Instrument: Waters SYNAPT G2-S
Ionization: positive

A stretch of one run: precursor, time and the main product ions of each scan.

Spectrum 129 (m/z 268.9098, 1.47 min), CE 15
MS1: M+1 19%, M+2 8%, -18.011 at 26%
<pre>
94.0406[175],
132.9034[644],
136.0628[1000],
137.0662[203],
140.8995[192],
148.9303[220],
149.9032[262],
149.9086[327],
150.9190[378],
185.9275[260],
192.8694[491],
210.8807[623],
212.8684[270],
222.7862[463]
</pre>

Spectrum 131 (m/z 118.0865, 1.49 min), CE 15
<pre>
118.0869[1000]
</pre>

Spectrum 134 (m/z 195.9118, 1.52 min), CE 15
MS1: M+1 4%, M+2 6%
<pre>
69.9603[374],
70.9555[374],
88.8867[341],
107.0815[406],
110.9760[275],
118.9194[571],
120.9571[265],
130.1143[284],
136.9321[1000],
138.9268[297],
138.9655[517],
165.9179[319],
171.1551[308],
192.2362[758]
</pre>

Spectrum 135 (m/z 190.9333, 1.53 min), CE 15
<pre>
77.0398[461],
96.9584[289],
107.0490[500],
107.9056[307],
120.0830[731],
134.8893[678],
134.8951[630],
150.9111[442],
162.0539[1000],
168.9239[365],
169.0290[517],
174.1708[711],
174.8088[596]
</pre>

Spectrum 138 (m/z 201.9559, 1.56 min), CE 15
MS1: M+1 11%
<pre>
78.9861[487],
115.0523[1000],
117.0570[692],
128.9084[846],
132.0837[513],
142.0656[461],
143.9158[436],
144.0821[484],
170.0564[667]
</pre>

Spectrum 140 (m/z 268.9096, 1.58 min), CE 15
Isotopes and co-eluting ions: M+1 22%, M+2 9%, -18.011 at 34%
<pre>
60.0072[81],
62.9704[63],
94.0407[77],
104.0147[69],
109.0783[69],
119.0358[138],
120.0397[54],
132.9027[141],
136.0625[1000],
137.0604[106],
137.0677[136],
194.8639[60],
210.8873[58],
212.8693[64]
</pre>

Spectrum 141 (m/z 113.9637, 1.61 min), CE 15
<pre>
56.1994[1000],
56.5986[515],
96.9602[578]
</pre>

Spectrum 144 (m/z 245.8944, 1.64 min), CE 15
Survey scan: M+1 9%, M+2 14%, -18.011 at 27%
<pre>
68.9630[134],
119.8998[111],
132.9011[305],
146.9195[97],
149.9073[1000],
150.9156[216],
154.9063[120],
167.9178[162],
168.9239[125],
182.9253[102],
186.0929[120],
200.9266[102],
227.8613[148],
243.1557[162]
</pre>

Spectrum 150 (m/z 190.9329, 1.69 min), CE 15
<pre>
107.0535[369],
115.0547[190],
118.0729[286],
132.9030[1000],
134.0579[310],
135.0457[369],
139.1175[298],
140.9490[488],
142.0646[405],
144.0794[262],
146.8946[286],
150.9113[383],
150.9164[585],
152.8998[594]
</pre>

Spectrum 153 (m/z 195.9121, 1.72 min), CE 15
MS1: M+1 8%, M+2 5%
<pre>
107.0494[1000],
118.9197[900],
122.9486[525],
129.0681[350],
136.9324[450],
138.9510[425],
140.9512[750],
167.1674[472],
181.9835[525]
</pre>

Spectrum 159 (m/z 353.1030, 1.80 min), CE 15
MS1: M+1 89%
<pre>
115.0346[109],
138.9758[117],
177.0710[290],
177.0750[135],
178.0788[1000],
188.8355[186],
194.0442[122],
203.0262[118],
206.9014[114],
207.9437[223],
210.0111[118],
336.9325[122],
349.9632[147],
353.0992[210]
</pre>

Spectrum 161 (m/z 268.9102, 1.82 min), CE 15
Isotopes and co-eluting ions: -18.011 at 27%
<pre>
128.8732[224],
132.9026[312],
136.0598[1000],
148.9204[323],
154.8713[216],
156.0991[432],
157.1495[296],
183.0326[392],
187.8741[296],
192.0054[303],
210.8807[344],
238.0716[376],
260.1934[312],
262.7841[256]
</pre>

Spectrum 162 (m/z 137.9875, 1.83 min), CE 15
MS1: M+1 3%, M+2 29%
<pre>
57.9356[349],
84.0450[419],
96.9597[1000],
98.9624[744]
</pre>

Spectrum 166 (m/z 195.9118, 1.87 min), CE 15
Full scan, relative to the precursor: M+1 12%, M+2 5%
<pre>
67.9359[464],
110.9913[411],
112.9889[268],
118.9206[315],
122.9439[281],
125.0172[268],
129.9685[286],
138.9616[286],
139.9582[1000],
152.0516[732],
156.9572[982],
156.9740[393],
157.1004[643],
157.9329[303]
</pre>

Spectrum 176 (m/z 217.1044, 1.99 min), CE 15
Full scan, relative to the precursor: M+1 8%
<pre>
70.9407[278],
80.0684[241],
95.9919[241],
129.0568[258],
130.1266[352],
136.9347[250],
144.8840[241],
159.8246[250],
176.1214[269],
178.8523[407],
192.0882[259],
196.1134[241],
207.2663[343],
217.1036[1000]
</pre>

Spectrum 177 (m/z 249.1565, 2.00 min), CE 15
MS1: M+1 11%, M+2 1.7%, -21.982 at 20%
<pre>
55.9344[82],
83.9557[91],
108.1263[122],
132.9036[434],
149.9069[944],
150.9141[269],
151.9228[157],
155.8614[91],
161.0081[84],
162.0802[146],
167.9195[126],
178.9090[125],
225.9995[104],
249.1568[1000]
</pre>

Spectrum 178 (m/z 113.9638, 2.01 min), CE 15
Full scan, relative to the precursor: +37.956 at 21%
<pre>
53.6437[286],
96.9624[1000]
</pre>

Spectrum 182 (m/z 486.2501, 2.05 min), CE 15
<pre>
84.0796[203],
93.0461[320],
103.0560[219],
110.0715[1000],
120.0816[479],
122.0705[375],
136.0743[344],
186.1232[184],
192.1080[205],
235.1181[261],
332.6756[283],
411.3879[205],
431.6806[216],
480.4910[195]
</pre>

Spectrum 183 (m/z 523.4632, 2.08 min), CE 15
<pre>
96.0434[600],
110.0714[571],
129.1009[557],
180.1074[628],
237.1248[1000],
267.0483[557],
278.9328[700],
279.9471[757],
282.0376[628],
283.1444[614],
414.1955[643],
428.7862[814],
434.1776[557],
487.8284[886]
</pre>

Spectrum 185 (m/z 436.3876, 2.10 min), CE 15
<pre>
129.1050[634],
129.9373[493],
201.8663[690],
241.1230[634],
247.8700[634],
256.0469[423],
286.1721[535],
290.0823[761],
292.8065[676],
342.9884[451],
351.9042[479],
390.0199[465],
405.2071[732],
430.2396[1000]
</pre>

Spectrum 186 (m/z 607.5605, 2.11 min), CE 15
<pre>
111.0727[750],
166.1121[643],
171.0795[559],
257.0779[559],
265.1241[857],
289.0226[703],
432.2372[786],
487.5842[738],
491.6986[607],
515.2221[559],
553.9522[1000],
573.5953[810],
592.5544[643],
595.3101[715]
</pre>

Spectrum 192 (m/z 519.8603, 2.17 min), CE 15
<pre>
129.1007[297],
239.0778[514],
255.9229[387],
289.0661[324],
294.1342[450],
323.0119[315],
424.1514[396],
440.2191[306],
448.1796[406],
453.0190[333],
482.5778[315],
488.2310[324],
517.8063[441],
519.8652[1000]
</pre>

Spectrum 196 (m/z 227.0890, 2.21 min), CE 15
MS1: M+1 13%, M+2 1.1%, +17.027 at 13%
<pre>
81.0591[466],
108.9866[777],
113.9654[480],
130.9007[367],
132.9011[371],
132.9054[1000],
145.0075[410],
150.0989[607],
150.9162[378],
151.9203[339],
163.0058[410],
167.9150[622],
168.9239[381],
201.1042[438]
</pre>

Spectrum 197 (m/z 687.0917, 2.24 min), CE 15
<pre>
72.0818[1000],
125.0709[406],
169.1313[522],
181.1001[522],
297.1231[710],
449.2029[406],
473.1138[594],
527.1612[522],
551.4207[435],
558.0287[884],
581.7694[478],
619.9702[942],
667.8653[478],
676.2986[536]
</pre>

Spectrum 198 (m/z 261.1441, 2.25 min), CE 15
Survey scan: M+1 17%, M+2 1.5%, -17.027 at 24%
<pre>
115.0535[605],
121.9917[989],
130.0644[694],
132.9012[829],
133.9130[1000],
134.0550[722],
149.9070[855],
149.9829[615],
177.0059[722],
200.8784[695],
202.9037[615],
203.8691[802],
241.1058[722],
243.1226[668]
</pre>

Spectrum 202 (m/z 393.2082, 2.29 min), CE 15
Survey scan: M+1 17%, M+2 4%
<pre>
393.2080[1000]
</pre>

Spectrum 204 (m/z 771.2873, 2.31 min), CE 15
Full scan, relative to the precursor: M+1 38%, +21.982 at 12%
<pre>
102.0538[667],
173.1289[551],
185.0586[795],
242.0873[564],
324.3251[692],
456.2031[539],
512.1456[590],
575.0699[756],
579.9695[564],
580.3159[718],
656.3535[705],
679.3140[705],
718.3149[797],
746.6397[1000]
</pre>

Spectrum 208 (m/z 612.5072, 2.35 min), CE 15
<pre>
72.0813[494],
86.0970[1000],
130.0517[584],
159.0931[723],
215.1004[570],
225.1223[452],
302.0999[480],
345.4281[466],
514.6716[612],
525.5983[452],
594.4865[452],
594.5553[536],
597.0422[667],
607.0564[577]
</pre>

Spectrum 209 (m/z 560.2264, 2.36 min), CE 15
<pre>
86.0939[460],
129.1038[448],
193.0664[506],
213.0878[391],
346.8940[368],
360.4386[759],
377.7266[701],
378.2067[368],
397.0986[689],
425.2004[368],
496.2458[609],
516.3083[379],
526.8649[448],
553.3376[1000]
</pre>

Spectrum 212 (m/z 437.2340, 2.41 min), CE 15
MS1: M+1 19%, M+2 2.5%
<pre>
437.2338[1000]
</pre>

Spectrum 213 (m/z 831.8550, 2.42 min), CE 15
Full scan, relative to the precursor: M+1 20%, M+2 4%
<pre>
129.1035[78],
213.0866[57],
479.2063[58],
542.7452[50],
660.2712[81],
687.3938[69],
723.8211[89],
773.3276[61],
786.3296[53],
793.2675[135],
793.7807[72],
794.2780[59],
822.8398[66],
831.8535[1000]
</pre>

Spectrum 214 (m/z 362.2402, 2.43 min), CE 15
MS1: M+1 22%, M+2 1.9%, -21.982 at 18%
<pre>
128.2314[11],
362.2404[1000]
</pre>

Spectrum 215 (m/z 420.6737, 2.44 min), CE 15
<pre>
135.0822[613],
162.0205[807],
169.8284[1000],
172.8570[677],
241.8852[532],
252.0349[629],
254.0627[581],
265.0405[548],
300.2869[936],
309.1215[661],
309.9874[597],
334.0519[581],
344.1448[693],
378.2045[855]
</pre>

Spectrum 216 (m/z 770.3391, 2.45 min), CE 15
<pre>
84.0414[335],
84.0828[704],
120.0798[648],
129.1011[838],
144.0659[408],
189.0872[374],
217.0835[1000],
282.1427[335],
415.6828[385],
423.1998[330],
576.2083[330],
760.7096[397],
761.8416[514],
770.3376[555]
</pre>

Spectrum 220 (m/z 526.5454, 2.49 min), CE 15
<pre>
126.0550[1000],
129.1021[664],
138.0939[523],
153.0643[664],
309.1144[570],
391.1394[738],
402.1678[574],
423.1633[477],
475.8434[523],
478.1194[607],
488.1894[729],
488.5365[626],
500.6992[607],
509.6975[678]
</pre>

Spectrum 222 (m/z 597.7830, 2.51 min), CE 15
<pre>
150.0183[336],
153.0643[282],
251.0375[229],
280.9893[397],
355.0513[267],
366.8681[229],
370.7340[221],
422.7211[298],
425.1690[527],
447.8910[298],
499.1826[267],
532.0659[550],
561.8724[1000],
574.5542[359]
</pre>

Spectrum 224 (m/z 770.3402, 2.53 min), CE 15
<pre>
58.0446[524],
72.0810[476],
217.0813[482],
245.0757[524],
338.7399[500],
342.7234[484],
400.3397[637],
408.9768[460],
475.1602[460],
502.9297[468],
571.3229[532],
706.5069[500],
749.5292[871],
770.3422[1000]
</pre>

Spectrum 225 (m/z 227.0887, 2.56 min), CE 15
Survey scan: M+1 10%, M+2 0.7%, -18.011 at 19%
<pre>
95.0840[272],
95.9517[309],
123.0116[421],
123.0835[260],
130.9057[285],
139.0503[322],
149.9058[1000],
157.8997[359],
160.9917[331],
168.0652[346],
181.0531[272],
185.7883[483],
190.9374[433],
199.1088[272]
</pre>

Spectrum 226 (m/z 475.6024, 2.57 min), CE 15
<pre>
109.0412[400],
130.0857[533],
133.0907[466],
175.0371[483],
177.1137[1000],
258.1416[567],
266.1660[416],
299.1385[500],
305.0785[450],
342.7908[500],
392.9083[716],
394.1371[816],
459.2736[496],
460.2810[516]
</pre>

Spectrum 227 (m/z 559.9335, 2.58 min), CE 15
<pre>
84.0822[1000],
86.0954[455],
110.0707[678],
129.1007[405],
132.0801[545],
159.0923[479],
261.1340[372],
290.9965[364],
455.2404[372],
474.7457[355],
476.2801[380],
533.2703[355],
547.9609[661],
553.3101[537]
</pre>

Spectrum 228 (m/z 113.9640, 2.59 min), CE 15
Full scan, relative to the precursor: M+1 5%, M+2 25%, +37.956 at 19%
<pre>
70.5244[1000]
</pre>

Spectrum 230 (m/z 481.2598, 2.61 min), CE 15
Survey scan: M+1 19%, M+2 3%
<pre>
481.2601[1000]
</pre>

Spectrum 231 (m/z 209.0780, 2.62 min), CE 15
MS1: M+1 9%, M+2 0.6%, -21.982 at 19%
<pre>
108.0779[208],
132.8618[208],
132.9030[1000],
138.9626[198],
149.9069[975],
156.9745[164],
167.0570[159],
167.9137[248],
167.9196[211],
168.9146[144],
168.9242[233],
172.8637[208],
179.0854[154],
190.9353[134]
</pre>

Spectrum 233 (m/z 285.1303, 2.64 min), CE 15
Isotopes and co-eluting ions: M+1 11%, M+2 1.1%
<pre>
120.0132[251],
134.8986[211],
209.8715[492],
209.8764[1000],
210.8735[344],
227.8856[463],
229.8742[238],
238.8753[205],
245.8872[218],
250.8906[252],
250.9005[418],
267.7556[205],
282.1843[244],
285.1292[277]
</pre>

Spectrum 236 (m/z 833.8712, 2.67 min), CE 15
<pre>
59.9841[396],
84.0443[384],
326.1239[334],
411.3990[357],
469.2075[611],
505.2168[763],
582.2725[377],
659.1469[448],
718.3167[637],
754.3113[357],
786.3231[357],
793.2657[780],
825.8839[585],
833.8779[1000]
</pre>

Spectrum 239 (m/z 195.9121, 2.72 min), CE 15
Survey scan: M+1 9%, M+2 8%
<pre>
64.9433[678],
73.9448[305],
109.0999[254],
115.9605[322],
118.9228[390],
138.9671[1000],
139.0066[254],
140.9931[356],
143.0396[407],
150.9137[763],
153.0012[322],
156.9992[322],
174.9879[559],
192.8218[271]
</pre>

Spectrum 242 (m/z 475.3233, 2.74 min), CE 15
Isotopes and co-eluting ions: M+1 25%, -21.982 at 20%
<pre>
457.3093[10],
475.3232[1000]
</pre>

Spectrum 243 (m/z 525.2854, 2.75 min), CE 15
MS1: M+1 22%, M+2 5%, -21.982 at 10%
<pre>
525.2856[1000]
</pre>

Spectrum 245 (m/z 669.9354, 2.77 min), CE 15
<pre>
150.8917[917],
159.0921[639],
231.0620[941],
275.1009[1000],
275.9873[569],
277.7284[569],
397.1524[486],
438.8919[681],
466.2459[736],
478.8775[514],
509.2167[500],
519.0335[625],
579.2362[792],
619.3137[708]
</pre>

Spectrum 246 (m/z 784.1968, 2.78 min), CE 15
<pre>
439.1209[584],
475.2321[754],
499.5877[769],
504.9413[815],
519.2775[523],
552.2189[461],
571.0995[769],
602.6064[492],
656.0587[861],
664.3707[523],
676.3363[584],
682.8275[938],
767.3123[554],
781.1902[1000]
</pre>

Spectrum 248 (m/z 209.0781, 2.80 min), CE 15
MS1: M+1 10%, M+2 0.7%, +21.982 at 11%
<pre>
107.0495[138],
113.0788[134],
117.1067[203],
120.9525[296],
122.9728[134],
126.9707[182],
132.8311[138],
132.9038[488],
149.9058[1000],
150.9168[260],
167.9144[154],
172.1542[126],
192.1010[146],
199.1024[158]
</pre>

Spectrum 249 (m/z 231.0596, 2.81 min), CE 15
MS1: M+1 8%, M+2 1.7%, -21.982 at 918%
<pre>
61.0273[137],
61.0478[294],
130.9068[460],
130.9277[198],
131.0528[116],
132.0785[144],
132.9039[1000],
134.9014[222],
147.9137[161],
150.9146[659],
168.9209[127],
173.9294[366],
221.0123[188],
227.9305[233]
</pre>

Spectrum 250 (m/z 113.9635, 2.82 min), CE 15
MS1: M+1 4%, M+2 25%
<pre>
91.1490[1000],
99.9554[650]
</pre>

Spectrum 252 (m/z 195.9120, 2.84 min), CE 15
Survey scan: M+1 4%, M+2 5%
<pre>
67.0546[275],
87.9442[898],
90.9466[319],
113.9625[319],
117.9834[651],
120.9425[275],
122.9511[273],
136.9292[319],
136.9358[812],
138.9641[1000],
151.0563[275],
183.0982[232],
185.1203[246]
</pre>

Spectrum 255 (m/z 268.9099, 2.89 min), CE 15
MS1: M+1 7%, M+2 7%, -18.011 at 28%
<pre>
142.8921[176],
149.1110[280],
149.9106[160],
151.9235[287],
170.8697[152],
185.0270[232],
185.9080[200],
209.8495[312],
210.8762[261],
210.8840[1000],
214.9953[160],
217.8679[367],
232.8746[168],
253.0534[280]
</pre>

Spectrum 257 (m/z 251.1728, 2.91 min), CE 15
<pre>
56.9904[188],
132.9043[1000],
133.9123[697],
148.9089[166],
149.9064[632],
149.9109[466],
150.9056[201],
150.9139[573],
152.9110[183],
167.9185[663],
168.9157[259],
169.9136[168],
169.9310[226],
190.9308[385]
</pre>

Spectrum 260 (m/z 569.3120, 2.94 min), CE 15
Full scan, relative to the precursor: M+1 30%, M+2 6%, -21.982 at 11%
<pre>
569.3117[1000]
</pre>

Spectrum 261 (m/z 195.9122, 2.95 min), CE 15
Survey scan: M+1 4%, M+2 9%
<pre>
59.9479[196],
67.9360[658],
72.9729[220],
74.9385[154],
89.9394[165],
110.9157[450],
113.9633[1000],
120.9503[428],
138.9512[439],
157.0616[319],
171.1098[341]
</pre>

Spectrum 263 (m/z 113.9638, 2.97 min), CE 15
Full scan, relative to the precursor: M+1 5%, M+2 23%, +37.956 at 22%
<pre>
66.0630[1000]
</pre>

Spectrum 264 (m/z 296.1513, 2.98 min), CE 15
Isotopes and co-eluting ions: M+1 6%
<pre>
99.9484[343],
107.0511[428],
140.9133[1000],
169.9493[651],
179.8680[317],
185.1073[442],
189.8727[413],
209.8743[415],
213.8875[333],
215.8908[428],
237.0780[381],
237.9263[317],
245.8907[540],
253.1634[365]
</pre>
